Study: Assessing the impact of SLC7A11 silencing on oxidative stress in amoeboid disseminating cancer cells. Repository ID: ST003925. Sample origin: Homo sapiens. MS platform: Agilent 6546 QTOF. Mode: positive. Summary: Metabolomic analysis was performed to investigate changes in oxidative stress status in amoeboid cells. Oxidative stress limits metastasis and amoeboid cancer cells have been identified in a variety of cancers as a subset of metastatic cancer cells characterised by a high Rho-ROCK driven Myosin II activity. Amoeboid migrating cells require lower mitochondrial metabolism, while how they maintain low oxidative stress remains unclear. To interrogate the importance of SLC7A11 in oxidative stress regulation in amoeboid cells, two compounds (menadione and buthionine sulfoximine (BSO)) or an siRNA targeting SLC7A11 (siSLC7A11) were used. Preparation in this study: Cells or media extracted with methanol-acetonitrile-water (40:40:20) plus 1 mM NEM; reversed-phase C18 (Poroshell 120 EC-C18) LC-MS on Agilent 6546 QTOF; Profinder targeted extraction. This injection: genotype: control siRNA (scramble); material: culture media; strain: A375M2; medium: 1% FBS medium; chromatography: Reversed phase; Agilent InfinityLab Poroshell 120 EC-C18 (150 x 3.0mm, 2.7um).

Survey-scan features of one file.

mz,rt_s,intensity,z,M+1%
435.149,931,2.8e4,1,28
684.154,931,1.7e4,1,48
614.173,931,7.6e3,-,-
426.158,932,7.4e3,-,-
214.250,938,2.6e4,1,23
626.237,938,1.6e4,1,36
1273.451,939,3.5e4,1,71
1162.619,939,2.3e4,1,72
1178.611,939,1.0e4,1,73
667.194,939,7.5e3,-,-
1078.300,940,7.3e3,1,71
472.298,941,3.7e4,1,34
453.071,941,2.5e4,1,35
414.295,941,1.9e4,1,33
432.305,941,1.6e4,1,26
367.132,941,7.7e3,-,-
488.264,941,6.0e3,-,-
494.279,942,6.5e3,-,-
523.173,943,1.7e4,1,36
555.386,943,7.2e3,-,-
230.245,944,2.1e4,-,-
539.146,944,7.0e3,-,-
628.338,944,6.2e3,-,-
381.184,945,2.2e4,1,26
228.266,948,1.2e4,-,-
387.318,948,8.7e3,-,-
387.136,948,8.2e3,-,-
273.088,950,4.0e4,1,23
435.230,952,9.9e3,-,-
611.239,954,2.3e4,1,38
1051.795,954,6.7e3,-,-
773.266,955,2.8e4,1,49
409.175,955,8.0e3,1,41
789.240,955,6.1e3,-,-
649.625,956,7.7e3,-,-
467.153,957,2.8e4,1,30
102.090,958,7.5e3,-,-
158.152,959,3.4e4,1,13
272.256,959,1.0e4,-,-
294.237,959,7.1e3,-,-
236.897,960,1.0e4,-,-
563.370,961,1.5e4,1,28
389.179,961,7.1e3,-,-
342.369,961,6.6e3,-,-
1162.619,962,1.3e4,1,65
402.316,962,8.6e3,-,-
363.294,962,8.5e3,-,-
306.173,962,7.2e3,-,-
1163.619,963,8.0e3,1,51
299.016,963,6.2e3,-,-
664.194,964,2.8e4,1,36
273.107,964,2.7e4,1,16
472.297,964,7.2e3,-,-
381.183,964,6.1e3,-,-
341.385,965,1.3e4,1,28
247.127,966,3.0e4,1,17
326.374,966,1.5e4,1,35
555.379,968,7.5e3,-,-
277.249,969,2.2e4,1,29
1162.620,971,6.5e3,-,-
353.199,972,1.1e4,-,-
538.247,973,8.7e3,1,45
220.932,973,6.8e3,-,-
455.220,976,1.4e4,1,23
271.185,976,1.2e4,-,-
486.161,977,9.4e3,-,-
1287.663,977,7.2e3,1,81
789.241,978,2.8e4,1,39
342.369,978,6.7e3,-,-
353.226,980,1.1e4,-,-
340.354,981,6.3e3,-,-
337.122,982,2.4e4,1,20
265.102,982,2.1e4,-,-
329.312,982,7.1e3,-,-
268.261,982,6.1e3,-,-
277.177,984,1.7e4,1,29
262.141,984,8.8e3,-,-
333.134,984,6.1e3,-,-
309.127,985,3.0e4,1,11
339.151,985,2.1e4,1,22
310.131,985,6.5e3,-,-
342.370,985,6.2e3,-,-
253.261,987,3.8e4,1,18
555.376,987,8.7e3,-,-
648.221,988,2.9e4,1,35
122.070,990,6.6e3,-,-
409.142,991,7.0e3,-,-
649.627,992,7.4e3,-,-
309.127,995,2.4e4,1,21
419.236,996,1.2e4,1,29
435.210,997,6.8e3,-,-
342.369,998,9.6e3,1,32
664.195,998,8.2e3,-,-
489.298,998,7.5e3,1,35
340.354,999,1.3e4,-,-
769.297,1000,2.5e4,1,51
785.268,1001,6.5e3,1,52
775.276,1001,6.1e3,-,-
789.241,1002,9.4e3,1,30
540.399,1002,6.1e3,-,-
447.121,1003,8.3e3,-,-
546.347,1003,7.0e3,-,-
372.116,1003,6.2e3,-,-
299.180,1005,9.7e3,-,-
524.366,1006,6.8e3,1,41
519.252,1007,9.6e3,1,35
619.193,1009,7.2e3,1,49
417.139,1010,2.9e4,1,20
419.156,1010,2.0e4,1,25
554.593,1010,8.2e3,-,-
311.182,1011,3.5e4,1,21
355.146,1011,3.4e4,1,26
255.120,1011,2.6e4,1,19
209.115,1011,1.8e4,-,-
237.110,1012,2.5e4,1,13
419.169,1012,9.9e3,1,31
293.067,1012,8.1e3,-,-
349.129,1012,7.8e3,-,-
403.195,1013,1.5e4,1,32
555.392,1013,1.0e4,-,-
342.369,1014,1.3e4,1,30
917.597,1014,6.4e3,1,64
515.278,1015,1.4e4,1,34
297.287,1016,8.6e3,-,-
554.383,1017,3.5e4,-,-
369.185,1017,2.3e4,1,23
104.106,1017,8.0e3,-,-
340.353,1018,1.6e4,1,28
374.323,1018,1.5e4,1,28
277.175,1019,8.7e3,1,28
365.310,1021,2.4e4,1,29
879.711,1021,7.4e3,-,-
451.160,1022,2.8e4,1,31
393.305,1022,1.4e4,1,24
789.241,1022,1.3e4,1,41
449.145,1022,1.1e4,1,39
371.323,1022,8.7e3,1,40
268.261,1022,6.0e3,-,-
570.361,1023,7.3e3,-,-
242.282,1025,3.2e4,1,16
513.262,1026,6.8e3,1,33
305.154,1027,7.0e3,-,-
258.277,1028,1.5e4,-,-
373.159,1029,1.3e4,1,31
1069.796,1029,6.1e3,-,-
319.054,1031,1.6e4,1,21
256.261,1031,7.2e3,-,-
412.317,1032,4.1e4,1,34
118.085,1032,7.6e3,-,-
315.154,1032,7.5e3,-,-
898.321,1032,7.1e3,1,34
507.195,1033,1.2e4,1,38
256.297,1035,8.4e3,-,-
474.255,1036,4.1e4,1,33
951.591,1036,2.6e4,1,54
342.370,1036,2.2e4,1,23
967.576,1036,7.5e3,1,64
827.460,1037,6.6e3,1,58
967.585,1037,6.3e3,1,77
617.243,1040,2.2e4,1,37
391.326,1040,1.5e4,1,29
340.354,1042,2.0e4,-,-
329.133,1042,7.8e3,1,31
395.164,1045,2.0e4,1,20
266.282,1046,6.2e3,-,-
393.149,1047,8.2e3,-,-
339.117,1048,2.1e4,1,24
241.141,1048,1.0e4,-,-
339.151,1048,8.8e3,-,-
107.084,1048,7.5e3,-,-
163.074,1048,6.7e3,-,-
135.079,1048,6.3e3,-,-
269.135,1048,6.2e3,-,-
181.121,1048,6.0e3,-,-
453.169,1049,1.8e4,-,-
209.115,1049,6.1e3,-,-
469.143,1049,6.0e3,-,-
321.128,1052,2.5e4,1,17
417.139,1052,1.2e4,1,24
409.180,1053,1.9e4,1,29
555.373,1053,1.4e4,-,-
351.174,1054,6.2e3,-,-
335.216,1055,9.3e3,1,21
963.496,1055,7.8e3,1,51
194.116,1055,6.6e3,-,-
343.148,1056,6.6e3,-,-
919.471,1057,2.5e4,1,55
305.281,1057,1.2e4,1,26
471.230,1057,6.7e3,2,58
307.073,1059,6.2e3,-,-
647.386,1059,6.0e3,1,65
411.195,1060,2.9e4,1,25
771.514,1060,2.4e4,1,57
235.131,1060,9.9e3,-,-
318.313,1060,9.4e3,1,32
273.086,1060,6.3e3,-,-
427.169,1060,6.2e3,-,-
399.145,1061,4.0e4,1,34
913.545,1061,1.2e4,1,59
371.144,1063,6.7e3,-,-
451.190,1065,1.1e4,-,-
249.107,1065,6.6e3,-,-
307.222,1065,6.4e3,-,-
423.195,1066,9.0e3,1,40
342.370,1067,1.0e4,-,-
555.178,1067,6.9e3,1,29
539.206,1068,3.2e4,1,24
315.154,1068,1.4e4,1,21
310.233,1068,1.2e4,1,23
682.349,1070,6.0e3,1,53
407.164,1071,1.2e4,1,26
337.230,1071,6.8e3,-,-
367.149,1071,6.5e3,-,-
337.232,1077,1.0e4,1,28
569.379,1077,6.6e3,-,-
507.217,1079,6.4e3,-,-
556.382,1079,6.3e3,-,-
963.497,1080,2.0e4,1,51
493.243,1080,1.1e4,2,70
300.288,1081,8.0e3,-,-
539.241,1082,1.3e4,1,40
381.258,1083,1.8e4,1,24
425.284,1083,1.1e4,1,19
525.226,1084,2.5e4,1,30
471.230,1084,9.7e3,2,70
935.445,1084,7.4e3,1,53
520.248,1086,1.2e4,1,29
268.298,1086,6.9e3,-,-
451.169,1088,1.0e4,1,30
103.954,1088,9.6e3,-,-
495.216,1089,2.8e4,1,31
303.154,1089,9.8e3,1,25
580.336,1089,8.4e3,1,37
601.249,1092,2.2e4,1,41
283.261,1092,1.9e4,1,28
337.102,1094,1.8e4,1,20
121.027,1094,9.4e3,-,-
167.069,1095,2.5e4,1,14
853.511,1095,1.8e4,1,51
147.079,1095,1.1e4,-,-
729.383,1095,6.9e3,1,46
523.211,1095,6.7e3,1,32
149.059,1095,6.2e3,-,-
282.277,1096,1.1e4,-,-
384.092,1096,7.5e3,1,32
429.237,1097,3.1e4,-,-
323.157,1097,2.5e4,1,20
339.175,1097,1.3e4,1,31
839.282,1097,1.3e4,1,51
337.159,1097,7.7e3,-,-
599.233,1099,7.1e3,1,47
555.388,1100,1.7e4,-,-
407.164,1100,1.5e4,1,22
391.281,1100,1.1e4,-,-
430.240,1100,9.2e3,1,31
803.537,1101,3.1e4,1,62
312.360,1102,3.9e4,1,24
944.658,1103,6.5e3,-,-
555.392,1104,1.6e4,-,-
372.363,1104,1.3e4,1,38
428.370,1105,3.0e4,1,36
929.669,1105,2.7e4,-,-
423.196,1105,2.3e4,1,26
389.169,1105,7.9e3,1,34
365.191,1105,6.3e3,-,-
571.359,1105,6.0e3,-,-
284.341,1106,1.3e4,-,-
943.654,1106,1.1e4,-,-
372.344,1107,1.6e4,1,29
283.261,1107,8.7e3,1,22
653.355,1107,7.4e3,-,-
930.669,1109,8.7e3,-,-
609.330,1113,2.5e4,1,25
186.220,1113,2.0e4,1,21
298.345,1116,3.3e4,1,24
226.949,1116,8.6e3,-,-
555.386,1117,1.8e4,-,-
353.133,1117,1.0e4,-,-
599.234,1118,6.0e3,-,-
556.366,1121,1.0e4,1,33
209.152,1121,9.5e3,1,18
416.370,1122,1.2e4,1,28
387.269,1124,6.4e3,-,-
549.234,1125,3.6e4,1,35
333.312,1125,6.3e3,1,29
149.022,1130,2.3e4,-,-
323.121,1131,1.8e4,1,22
365.112,1131,1.5e4,1,39
324.373,1131,6.7e3,-,-
413.190,1133,2.0e4,1,22
301.139,1133,9.6e3,-,-
1083.777,1133,8.4e3,1,68
1051.856,1133,8.2e3,-,-
147.079,1135,1.8e4,-,-
481.401,1135,6.5e3,1,35
119.085,1135,6.2e3,-,-
387.087,1135,6.1e3,-,-
885.516,1136,3.4e4,1,61
347.180,1137,1.2e4,1,34
369.381,1137,1.0e4,1,30
498.303,1138,6.1e3,1,52
475.321,1140,1.5e4,1,41
556.377,1140,8.4e3,-,-
457.150,1140,6.2e3,-,-
311.292,1142,1.8e4,1,23
556.453,1142,1.1e4,1,38
426.339,1142,7.0e3,-,-
431.295,1143,4.1e4,1,21
116.088,1144,7.8e3,-,-
313.233,1144,7.2e3,-,-
200.199,1144,6.6e3,-,-
382.313,1145,7.0e3,-,-
343.243,1146,4.7e4,1,21
241.175,1146,8.3e3,-,-
299.217,1147,2.5e4,1,18
351.175,1148,1.2e4,1,33
312.360,1150,3.7e4,1,26
400.376,1150,3.3e4,1,28
439.227,1150,1.1e4,-,-
582.310,1152,6.1e3,-,-
289.152,1153,3.6e4,1,14
319.222,1154,1.8e4,1,18
465.242,1154,7.2e3,-,-
641.310,1155,1.7e4,1,39
556.375,1156,7.9e3,1,25
497.218,1156,6.4e3,-,-
451.227,1157,1.4e4,1,37
431.312,1158,1.5e4,-,-
345.165,1158,1.4e4,1,24
569.379,1158,9.8e3,-,-
444.402,1158,7.3e3,-,-
241.120,1159,1.5e4,1,20
213.126,1159,1.4e4,-,-
273.146,1159,1.1e4,1,23
305.172,1159,8.8e3,1,24
157.100,1159,6.8e3,-,-
243.133,1160,1.2e4,1,21
351.133,1161,2.3e4,1,29
865.535,1161,9.8e3,1,80
199.110,1164,1.0e4,-,-
143.084,1164,8.3e3,-,-
388.387,1165,4.2e4,1,32
227.105,1165,7.6e3,-,-
449.258,1166,7.0e3,-,-
415.206,1167,8.0e3,1,29
584.483,1168,1.4e4,1,39
564.333,1168,6.5e3,1,52
235.167,1169,4.2e4,1,18
189.126,1169,9.8e3,-,-
249.183,1171,1.6e4,-,-
493.237,1171,1.4e4,1,42
567.274,1172,2.8e4,1,29
352.243,1172,1.8e4,1,31
806.560,1174,6.7e3,-,-
465.242,1175,2.2e4,1,36
677.475,1176,6.1e3,1,52
340.391,1177,3.5e4,1,24
161.095,1177,3.1e4,1,13
294.204,1177,2.6e4,1,27
235.131,1177,2.0e4,1,17
203.105,1177,2.0e4,1,24
315.133,1177,1.8e4,1,27
277.177,1177,1.6e4,1,23
813.561,1177,1.0e4,1,68
808.592,1177,7.4e3,-,-
575.330,1178,9.7e3,1,55
435.196,1178,8.0e3,-,-
179.105,1178,7.9e3,-,-
471.289,1178,6.6e3,-,-
607.239,1179,1.9e4,1,42
221.125,1179,8.9e3,-,-
460.410,1181,9.4e3,-,-
801.489,1182,6.2e3,-,-
757.465,1185,7.8e3,1,39
479.258,1186,1.6e4,1,30
452.515,1186,9.0e3,-,-
530.420,1186,7.1e3,-,-
437.190,1187,1.1e4,-,-
416.261,1187,9.6e3,1,31
399.235,1188,1.2e4,-,-
713.440,1188,1.2e4,1,30
458.283,1188,8.7e3,-,-
565.293,1188,6.0e3,-,-
484.251,1189,3.6e4,1,26
505.180,1189,2.4e4,1,28
395.203,1189,1.9e4,1,26
497.210,1189,1.3e4,1,29
225.110,1189,1.1e4,-,-
467.224,1189,7.2e3,-,-
365.133,1190,2.2e4,1,22
1019.602,1190,1.6e4,1,62
526.273,1190,1.2e4,1,37
512.281,1190,6.9e3,-,-
519.409,1192,1.4e4,1,35
669.414,1192,1.2e4,-,-
480.401,1192,7.8e3,-,-
665.444,1192,7.3e3,-,-
565.228,1193,9.3e3,1,42
421.229,1194,3.9e4,1,26
593.289,1194,1.1e4,1,35
475.227,1195,2.2e4,-,-
625.389,1195,1.6e4,-,-
529.424,1196,1.4e4,-,-
445.253,1196,9.7e3,-,-
